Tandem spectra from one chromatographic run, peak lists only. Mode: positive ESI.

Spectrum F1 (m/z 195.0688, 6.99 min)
83.028 Th, 10.1
98.030 Th, 4.1
110.044 Th, 21.1
123.017 Th, 11.3
138.042 Th, 100.0
139.043 Th, 3.2
151.074 Th, 3.3
195.067 Th, 27.0

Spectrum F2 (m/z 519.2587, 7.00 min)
104.963 Th, 3.6
128.927 Th, 1.7
172.959 Th, 1.8
184.868 Th, 4.3
186.975 Th, 2.4
251.119 Th, 1.6
254.967 Th, 1.2
284.804 Th, 1.2
371.158 Th, 1.2
444.384 Th, 1.7
517.371 Th, 2.8
517.410 Th, 1.5
517.467 Th, 1.7
519.259 Th, 100.0

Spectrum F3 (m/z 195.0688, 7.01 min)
83.028 Th, 7.2
110.043 Th, 19.3
123.017 Th, 24.3
138.042 Th, 100.0
139.046 Th, 3.4
195.070 Th, 25.4

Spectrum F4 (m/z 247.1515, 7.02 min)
83.029 Th, 6.1
107.034 Th, 9.2
124.060 Th, 100.0
125.066 Th, 7.2
148.063 Th, 28.1
165.095 Th, 10.9

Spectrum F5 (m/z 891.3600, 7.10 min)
158.939 Th, 0.6
240.948 Th, 0.6
415.137 Th, 6.0
416.140 Th, 2.1
499.199 Th, 1.8
519.255 Th, 0.8
869.105 Th, 0.6
889.625 Th, 0.7
891.359 Th, 100.0

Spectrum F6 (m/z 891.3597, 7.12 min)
162.969 Th, 0.5
415.139 Th, 6.0
416.140 Th, 2.2
417.141 Th, 0.7
499.199 Th, 1.7
891.360 Th, 100.0

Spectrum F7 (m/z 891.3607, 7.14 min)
415.137 Th, 5.9
416.144 Th, 1.2
499.191 Th, 1.2
891.359 Th, 100.0

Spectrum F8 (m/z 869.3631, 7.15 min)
119.060 Th, 31.3
341.117 Th, 21.1
395.228 Th, 25.5
409.265 Th, 12.0
633.212 Th, 14.3
673.246 Th, 13.3
751.294 Th, 24.9
752.293 Th, 11.4
786.544 Th, 12.1
791.335 Th, 10.3
854.847 Th, 10.6
855.094 Th, 9.9
855.329 Th, 12.3
865.614 Th, 9.2
865.851 Th, 14.8
866.091 Th, 9.2
866.609 Th, 9.7
869.360 Th, 100.0

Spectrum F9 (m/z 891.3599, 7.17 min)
172.960 Th, 0.6
240.951 Th, 0.5
415.137 Th, 4.7
416.136 Th, 0.8
499.195 Th, 0.9
500.201 Th, 0.7
891.360 Th, 100.0

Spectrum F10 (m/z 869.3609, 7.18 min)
119.059 Th, 26.7
341.117 Th, 7.8
395.225 Th, 8.5
396.232 Th, 9.1
473.970 Th, 11.1
532.018 Th, 6.8
583.400 Th, 9.4
633.224 Th, 8.4
673.252 Th, 10.4
728.509 Th, 11.2
751.304 Th, 10.0
840.332 Th, 7.4
855.347 Th, 11.2
865.852 Th, 13.4
866.103 Th, 12.8
866.600 Th, 8.5
866.838 Th, 6.9
869.359 Th, 100.0

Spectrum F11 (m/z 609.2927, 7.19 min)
104.963 Th, 16.9
172.959 Th, 9.3
176.046 Th, 5.3
184.870 Th, 17.4
186.978 Th, 7.9
214.950 Th, 10.9
228.968 Th, 7.4
282.268 Th, 9.8
299.295 Th, 7.2
310.296 Th, 9.5
327.324 Th, 4.4
606.423 Th, 4.7
607.336 Th, 7.1
607.531 Th, 5.1
609.290 Th, 100.0

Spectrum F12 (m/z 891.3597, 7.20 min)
158.942 Th, 8.0
214.950 Th, 4.7
228.966 Th, 3.7
254.966 Th, 4.1
268.985 Th, 2.9
415.139 Th, 8.9
416.142 Th, 3.2
470.848 Th, 2.8
499.197 Th, 2.9
519.257 Th, 3.8
587.541 Th, 3.8
685.455 Th, 2.7
721.503 Th, 3.2
891.360 Th, 100.0

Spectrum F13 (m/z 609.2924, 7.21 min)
104.964 Th, 7.9
172.958 Th, 4.5
184.869 Th, 8.4
186.973 Th, 4.0
228.964 Th, 5.2
282.268 Th, 11.5
299.300 Th, 3.7
310.297 Th, 8.2
327.329 Th, 4.1
328.324 Th, 3.7
606.431 Th, 4.3
607.319 Th, 4.5
607.432 Th, 4.5
609.292 Th, 100.0

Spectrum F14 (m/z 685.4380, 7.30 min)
172.960 Th, 0.5
186.975 Th, 0.9
519.258 Th, 1.3
520.263 Th, 0.6
685.437 Th, 100.0

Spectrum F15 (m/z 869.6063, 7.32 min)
254.968 Th, 9.2
467.806 Th, 8.1
532.349 Th, 7.3
583.888 Th, 7.3
590.397 Th, 7.0
757.532 Th, 8.5
840.333 Th, 9.7
840.581 Th, 8.4
851.595 Th, 10.1
851.840 Th, 8.4
854.841 Th, 9.2
855.095 Th, 15.2
855.332 Th, 7.2
865.592 Th, 8.5
866.095 Th, 13.3
866.350 Th, 9.8
866.610 Th, 9.7
869.602 Th, 100.0

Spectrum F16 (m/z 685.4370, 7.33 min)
186.975 Th, 0.6
519.256 Th, 2.0
520.261 Th, 0.8
685.437 Th, 100.0

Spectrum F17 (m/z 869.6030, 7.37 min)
254.968 Th, 12.8
435.277 Th, 6.8
454.965 Th, 7.9
487.317 Th, 6.2
493.659 Th, 9.3
532.356 Th, 10.7
815.562 Th, 6.9
851.336 Th, 9.3
854.598 Th, 6.8
854.846 Th, 8.2
855.101 Th, 16.8
855.334 Th, 6.3
855.601 Th, 9.7
865.837 Th, 18.0
866.092 Th, 7.4
866.353 Th, 10.7
866.602 Th, 14.7
869.604 Th, 100.0

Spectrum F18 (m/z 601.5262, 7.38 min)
104.963 Th, 2.2
158.942 Th, 2.4
172.960 Th, 1.8
184.867 Th, 2.8
186.974 Th, 4.2
228.966 Th, 1.9
232.919 Th, 1.8
519.258 Th, 57.7
520.259 Th, 18.4
521.264 Th, 4.8
599.456 Th, 2.1
599.502 Th, 7.0
601.526 Th, 100.0

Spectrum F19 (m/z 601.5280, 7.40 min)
104.964 Th, 6.3
132.964 Th, 2.1
134.976 Th, 2.1
158.941 Th, 1.7
176.044 Th, 6.3
184.869 Th, 2.5
186.972 Th, 1.6
214.948 Th, 3.7
228.966 Th, 2.2
230.921 Th, 2.0
254.969 Th, 2.4
519.257 Th, 51.9
520.259 Th, 16.8
521.261 Th, 3.6
599.509 Th, 4.0
601.526 Th, 100.0

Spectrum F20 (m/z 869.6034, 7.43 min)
172.957 Th, 9.8
254.973 Th, 13.3
380.741 Th, 8.2
435.286 Th, 11.0
493.319 Th, 11.4
513.011 Th, 8.3
551.367 Th, 10.1
554.373 Th, 9.0
840.327 Th, 10.5
851.341 Th, 16.6
854.587 Th, 14.2
855.094 Th, 11.2
865.840 Th, 14.2
866.094 Th, 17.1
866.150 Th, 9.2
866.604 Th, 8.9
866.850 Th, 17.4
869.608 Th, 100.0

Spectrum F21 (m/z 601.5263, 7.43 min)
64.943 Th, 1.7
90.944 Th, 1.9
104.964 Th, 3.9
156.967 Th, 1.5
172.959 Th, 3.4
176.045 Th, 1.6
176.993 Th, 2.3
184.870 Th, 4.6
186.976 Th, 3.6
214.955 Th, 1.9
230.919 Th, 2.0
275.109 Th, 1.5
519.256 Th, 45.8
520.260 Th, 18.3
521.265 Th, 1.7
599.467 Th, 1.6
599.508 Th, 4.6
601.527 Th, 100.0

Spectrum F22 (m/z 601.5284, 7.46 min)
90.946 Th, 2.5
104.964 Th, 6.3
134.977 Th, 2.1
172.959 Th, 2.6
176.044 Th, 2.1
184.869 Th, 2.9
186.978 Th, 2.5
214.951 Th, 3.5
228.966 Th, 3.4
498.296 Th, 2.1
519.257 Th, 48.3
520.261 Th, 20.4
521.263 Th, 3.6
599.456 Th, 1.9
599.509 Th, 3.6
601.526 Th, 100.0

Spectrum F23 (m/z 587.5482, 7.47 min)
104.964 Th, 0.5
519.258 Th, 9.0
520.261 Th, 3.0
521.263 Th, 0.7
587.548 Th, 100.0

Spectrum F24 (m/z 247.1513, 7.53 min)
107.033 Th, 4.9
124.061 Th, 100.0
125.062 Th, 6.2
148.063 Th, 31.1
165.093 Th, 10.7
189.095 Th, 3.2

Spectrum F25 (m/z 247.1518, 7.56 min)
83.030 Th, 5.6
107.030 Th, 4.7
124.061 Th, 100.0
125.064 Th, 16.3
148.064 Th, 21.5
149.064 Th, 3.5
165.092 Th, 12.6
166.985 Th, 4.8
189.097 Th, 4.3

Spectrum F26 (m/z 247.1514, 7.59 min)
83.029 Th, 5.6
104.966 Th, 5.7
107.032 Th, 11.6
124.061 Th, 100.0
125.065 Th, 4.9
148.064 Th, 30.3
165.091 Th, 7.2

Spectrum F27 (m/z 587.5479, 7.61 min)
104.963 Th, 3.5
158.941 Th, 0.9
172.958 Th, 2.2
175.014 Th, 0.9
176.046 Th, 1.1
184.868 Th, 1.4
186.976 Th, 2.1
226.856 Th, 0.8
228.965 Th, 0.9
385.168 Th, 0.8
519.256 Th, 26.0
520.261 Th, 6.1
521.264 Th, 1.7
585.529 Th, 1.5
587.547 Th, 100.0

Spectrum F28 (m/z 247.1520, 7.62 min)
83.028 Th, 7.2
104.964 Th, 3.3
107.033 Th, 10.0
124.061 Th, 100.0
125.065 Th, 4.3
148.064 Th, 32.6
149.067 Th, 5.4
165.092 Th, 10.5
176.994 Th, 3.8

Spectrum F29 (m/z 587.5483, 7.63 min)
90.945 Th, 1.0
104.963 Th, 1.9
176.047 Th, 1.0
184.868 Th, 1.8
186.974 Th, 2.0
214.951 Th, 1.5
519.260 Th, 26.3
520.263 Th, 8.3
521.258 Th, 2.0
585.440 Th, 0.8
585.521 Th, 2.1
587.547 Th, 100.0

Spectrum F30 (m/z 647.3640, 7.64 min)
104.965 Th, 1.7
158.943 Th, 0.9
172.959 Th, 1.1
176.991 Th, 0.7
186.975 Th, 1.9
196.975 Th, 0.8
209.925 Th, 0.7
214.947 Th, 1.0
228.962 Th, 0.8
240.954 Th, 1.1
254.968 Th, 1.4
268.979 Th, 1.1
519.249 Th, 0.9
644.613 Th, 0.8
645.351 Th, 2.1
645.540 Th, 2.1
647.364 Th, 100.0

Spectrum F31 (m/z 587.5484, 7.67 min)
104.964 Th, 3.0
172.959 Th, 2.8
176.045 Th, 1.3
176.994 Th, 1.5
186.976 Th, 1.9
497.280 Th, 1.2
519.259 Th, 37.7
520.265 Th, 11.8
521.262 Th, 2.7
585.437 Th, 1.7
585.532 Th, 1.3
587.548 Th, 100.0

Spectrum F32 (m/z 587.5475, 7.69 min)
104.963 Th, 4.7
176.044 Th, 2.2
184.871 Th, 1.6
186.976 Th, 2.8
519.258 Th, 48.9
520.262 Th, 14.6
585.446 Th, 1.9
585.518 Th, 2.5
587.547 Th, 100.0

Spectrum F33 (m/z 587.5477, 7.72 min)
90.946 Th, 1.8
104.964 Th, 3.9
158.942 Th, 2.0
172.958 Th, 4.2
176.045 Th, 1.5
184.865 Th, 1.7
240.950 Th, 1.8
519.258 Th, 44.7
520.261 Th, 16.6
521.262 Th, 2.2
585.472 Th, 1.8
587.547 Th, 100.0

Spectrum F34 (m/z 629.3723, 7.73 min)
64.943 Th, 1.9
90.946 Th, 2.6
104.964 Th, 4.5
172.957 Th, 5.1
176.043 Th, 2.7
176.993 Th, 1.8
186.978 Th, 2.2
228.970 Th, 3.3
329.234 Th, 1.9
343.223 Th, 1.9
478.996 Th, 1.8
514.257 Th, 2.9
559.518 Th, 2.5
571.523 Th, 2.4
627.547 Th, 6.2
629.371 Th, 100.0

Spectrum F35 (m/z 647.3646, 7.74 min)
104.964 Th, 1.1
172.961 Th, 1.5
186.977 Th, 0.5
254.967 Th, 0.8
499.365 Th, 0.7
608.420 Th, 3.4
609.425 Th, 0.9
645.486 Th, 0.6
647.364 Th, 100.0

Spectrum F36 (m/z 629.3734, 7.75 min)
104.965 Th, 13.2
158.943 Th, 3.3
172.957 Th, 2.9
176.047 Th, 7.6
176.993 Th, 8.9
186.976 Th, 6.9
228.969 Th, 5.3
240.954 Th, 3.8
254.970 Th, 3.2
474.312 Th, 2.9
514.254 Th, 2.9
559.521 Th, 3.1
570.331 Th, 3.5
627.539 Th, 18.6
629.374 Th, 100.0

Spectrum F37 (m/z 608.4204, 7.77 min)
104.964 Th, 3.7
158.949 Th, 1.9
172.960 Th, 3.4
184.870 Th, 1.4
186.981 Th, 3.3
221.095 Th, 1.8
228.966 Th, 2.6
244.982 Th, 1.5
252.981 Th, 1.6
254.966 Th, 3.3
323.156 Th, 1.4
471.301 Th, 3.0
605.439 Th, 2.2
606.398 Th, 1.6
606.474 Th, 1.7
608.420 Th, 100.0

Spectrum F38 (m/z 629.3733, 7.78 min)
90.948 Th, 3.6
104.964 Th, 9.7
158.942 Th, 4.5
172.962 Th, 7.0
176.045 Th, 9.0
176.996 Th, 2.6
186.975 Th, 8.0
228.968 Th, 3.8
232.073 Th, 2.6
237.096 Th, 3.4
240.953 Th, 8.6
254.965 Th, 3.3
458.196 Th, 2.5
474.307 Th, 3.5
559.520 Th, 4.2
627.544 Th, 9.8
629.374 Th, 100.0

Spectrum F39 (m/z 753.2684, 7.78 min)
88.082 Th, 23.6
130.132 Th, 9.4
186.973 Th, 6.9
204.068 Th, 5.7
240.951 Th, 13.7
254.969 Th, 16.0
415.934 Th, 5.6
519.259 Th, 25.6
520.264 Th, 7.8
608.418 Th, 23.9
669.256 Th, 8.9
685.438 Th, 100.0
686.440 Th, 56.0
687.450 Th, 13.2
709.380 Th, 5.7
749.521 Th, 5.8
751.533 Th, 8.7
753.270 Th, 63.5

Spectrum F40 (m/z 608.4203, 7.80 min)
90.945 Th, 1.0
104.966 Th, 1.1
172.960 Th, 3.1
176.047 Th, 1.8
176.991 Th, 2.0
186.976 Th, 2.3
228.969 Th, 1.8
240.953 Th, 2.2
254.967 Th, 3.1
323.147 Th, 1.1
471.303 Th, 1.4
605.387 Th, 1.7
606.415 Th, 1.4
608.419 Th, 100.0

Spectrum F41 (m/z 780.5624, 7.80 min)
90.946 Th, 2.0
104.964 Th, 4.4
116.116 Th, 3.4
138.031 Th, 5.2
158.130 Th, 2.7
168.044 Th, 4.0
172.960 Th, 2.1
240.956 Th, 2.9
510.298 Th, 1.9
524.318 Th, 21.7
525.322 Th, 5.7
538.331 Th, 8.8
539.335 Th, 5.8
629.381 Th, 1.9
647.364 Th, 3.7
648.368 Th, 2.2
778.787 Th, 1.7
780.561 Th, 100.0

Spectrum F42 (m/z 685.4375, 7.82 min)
102.098 Th, 0.6
186.974 Th, 0.6
228.965 Th, 0.5
519.256 Th, 1.2
647.363 Th, 2.1
648.366 Th, 0.7
683.343 Th, 0.9
685.437 Th, 100.0

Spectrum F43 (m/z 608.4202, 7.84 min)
64.943 Th, 0.5
90.946 Th, 0.7
104.964 Th, 1.0
172.958 Th, 1.2
184.871 Th, 0.7
186.978 Th, 1.5
214.953 Th, 0.8
240.952 Th, 0.7
254.965 Th, 1.7
471.299 Th, 0.6
608.420 Th, 100.0

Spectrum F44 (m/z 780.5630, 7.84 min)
104.964 Th, 4.0
116.117 Th, 8.2
126.029 Th, 3.3
138.033 Th, 10.4
168.048 Th, 3.9
204.066 Th, 3.7
228.967 Th, 2.8
240.951 Th, 2.7
254.969 Th, 3.6
515.261 Th, 3.3
524.313 Th, 24.6
525.327 Th, 5.2
526.328 Th, 2.9
538.329 Th, 10.5
777.432 Th, 3.2
778.524 Th, 2.6
778.792 Th, 4.9
780.564 Th, 100.0

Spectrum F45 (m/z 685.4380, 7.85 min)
172.961 Th, 0.6
176.046 Th, 0.6
186.975 Th, 0.7
519.258 Th, 1.3
647.363 Th, 1.1
648.366 Th, 0.6
683.350 Th, 0.9
685.437 Th, 100.0

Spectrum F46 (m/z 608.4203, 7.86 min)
104.964 Th, 2.3
158.942 Th, 0.8
160.997 Th, 0.7
172.959 Th, 2.1
176.044 Th, 0.9
186.978 Th, 1.5
228.968 Th, 0.7
240.952 Th, 1.0
254.971 Th, 0.8
323.149 Th, 0.7
605.419 Th, 1.0
606.356 Th, 0.7
608.419 Th, 100.0

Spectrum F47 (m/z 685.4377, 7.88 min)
104.963 Th, 0.6
172.958 Th, 0.5
519.262 Th, 0.9
608.418 Th, 0.8
647.361 Th, 0.5
683.358 Th, 0.5
685.438 Th, 100.0

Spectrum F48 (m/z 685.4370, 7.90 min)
102.099 Th, 0.5
608.413 Th, 0.7
683.354 Th, 0.7
685.436 Th, 100.0

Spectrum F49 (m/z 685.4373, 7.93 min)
104.963 Th, 0.5
186.978 Th, 0.5
519.259 Th, 1.3
683.346 Th, 0.8
685.437 Th, 100.0

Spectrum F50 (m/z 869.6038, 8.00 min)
157.100 Th, 6.3
240.952 Th, 6.2
438.285 Th, 9.0
512.672 Th, 6.2
532.347 Th, 6.9
612.415 Th, 6.3
826.574 Th, 6.1
840.572 Th, 6.4
851.844 Th, 5.8
854.594 Th, 7.7
854.850 Th, 10.2
855.091 Th, 17.5
855.353 Th, 11.1
855.591 Th, 8.5
855.844 Th, 7.0
865.853 Th, 10.3
866.358 Th, 9.8
869.604 Th, 100.0

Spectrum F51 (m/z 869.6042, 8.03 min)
186.104 Th, 6.1
454.952 Th, 4.6
493.654 Th, 4.7
512.671 Th, 4.6
551.367 Th, 6.2
552.032 Th, 5.1
571.050 Th, 5.6
670.462 Th, 7.3
816.061 Th, 5.7
840.573 Th, 8.4
854.594 Th, 8.5
854.847 Th, 13.8
855.088 Th, 12.8
855.350 Th, 9.5
865.852 Th, 13.0
866.093 Th, 10.2
866.344 Th, 13.5
869.603 Th, 100.0

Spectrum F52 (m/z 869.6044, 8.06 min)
172.958 Th, 5.4
240.951 Th, 6.6
493.321 Th, 8.1
532.021 Th, 5.4
670.459 Th, 5.5
840.335 Th, 6.3
840.578 Th, 11.8
840.831 Th, 5.9
851.588 Th, 8.8
854.592 Th, 13.7
854.844 Th, 14.2
855.094 Th, 17.9
855.340 Th, 7.5
855.595 Th, 8.8
865.847 Th, 5.7
866.094 Th, 16.0
866.349 Th, 12.4
869.605 Th, 100.0

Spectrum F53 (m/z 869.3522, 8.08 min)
473.973 Th, 6.1
474.301 Th, 6.3
493.322 Th, 6.8
532.019 Th, 9.6
590.393 Th, 7.3
699.474 Th, 6.2
840.088 Th, 6.7
840.337 Th, 7.0
840.579 Th, 7.9
854.583 Th, 8.0
854.839 Th, 18.3
855.095 Th, 12.8
855.342 Th, 13.6
855.602 Th, 11.0
865.845 Th, 7.3
866.103 Th, 13.8
866.343 Th, 14.7
869.355 Th, 100.0

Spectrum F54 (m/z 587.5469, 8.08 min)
104.964 Th, 7.4
134.977 Th, 2.2
160.996 Th, 2.4
172.957 Th, 3.9
175.014 Th, 2.0
176.044 Th, 4.3
186.976 Th, 2.1
240.953 Th, 2.6
268.983 Th, 3.3
497.276 Th, 2.2
519.256 Th, 57.6
520.260 Th, 20.6
521.266 Th, 5.0
529.379 Th, 4.6
585.312 Th, 2.0
585.449 Th, 58.2
585.532 Th, 7.0
587.547 Th, 100.0

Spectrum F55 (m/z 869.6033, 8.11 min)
415.935 Th, 6.8
473.976 Th, 6.5
493.325 Th, 5.6
512.666 Th, 6.9
641.927 Th, 6.6
728.999 Th, 6.0
840.331 Th, 10.1
840.577 Th, 10.2
854.593 Th, 11.8
854.844 Th, 13.9
855.094 Th, 20.3
855.346 Th, 16.9
855.591 Th, 8.7
865.846 Th, 18.0
866.097 Th, 18.7
866.349 Th, 10.1
866.602 Th, 7.4
869.602 Th, 100.0

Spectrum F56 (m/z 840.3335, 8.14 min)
104.964 Th, 6.2
240.952 Th, 6.2
254.968 Th, 8.6
409.259 Th, 6.0
467.796 Th, 6.4
496.324 Th, 5.9
512.676 Th, 7.0
525.340 Th, 8.3
612.921 Th, 6.9
641.424 Th, 6.0
670.977 Th, 7.4
685.432 Th, 6.8
686.446 Th, 35.1
687.442 Th, 19.9
728.489 Th, 7.3
837.320 Th, 11.8
837.575 Th, 9.7
840.333 Th, 100.0

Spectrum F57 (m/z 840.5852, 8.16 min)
176.044 Th, 9.3
186.975 Th, 6.6
214.949 Th, 5.9
377.235 Th, 6.8
397.253 Th, 5.5
474.655 Th, 6.2
493.661 Th, 5.4
512.668 Th, 10.0
526.014 Th, 6.2
551.370 Th, 11.9
571.039 Th, 6.0
641.430 Th, 8.6
686.447 Th, 13.8
687.449 Th, 10.0
699.499 Th, 5.8
837.590 Th, 6.1
838.469 Th, 5.8
840.583 Th, 100.0

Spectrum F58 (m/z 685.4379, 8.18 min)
683.425 Th, 1.0
685.438 Th, 100.0

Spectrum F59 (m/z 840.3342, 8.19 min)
64.943 Th, 4.9
173.060 Th, 7.1
175.013 Th, 5.5
176.045 Th, 9.7
176.990 Th, 7.7
240.952 Th, 7.1
371.232 Th, 6.5
493.324 Th, 6.7
570.717 Th, 4.9
685.435 Th, 16.5
686.442 Th, 100.0
687.443 Th, 56.8
688.446 Th, 12.9
728.999 Th, 6.1
786.530 Th, 5.2
837.320 Th, 7.6
837.561 Th, 7.4
840.331 Th, 69.3

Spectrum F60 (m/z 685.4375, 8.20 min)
685.437 Th, 100.0

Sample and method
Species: Paenibacillus
Mass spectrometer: impact HD
This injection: time: 48 h; material: bacterial culture extract; medium: Nutrient Broth; treatment: coffee extract
Project: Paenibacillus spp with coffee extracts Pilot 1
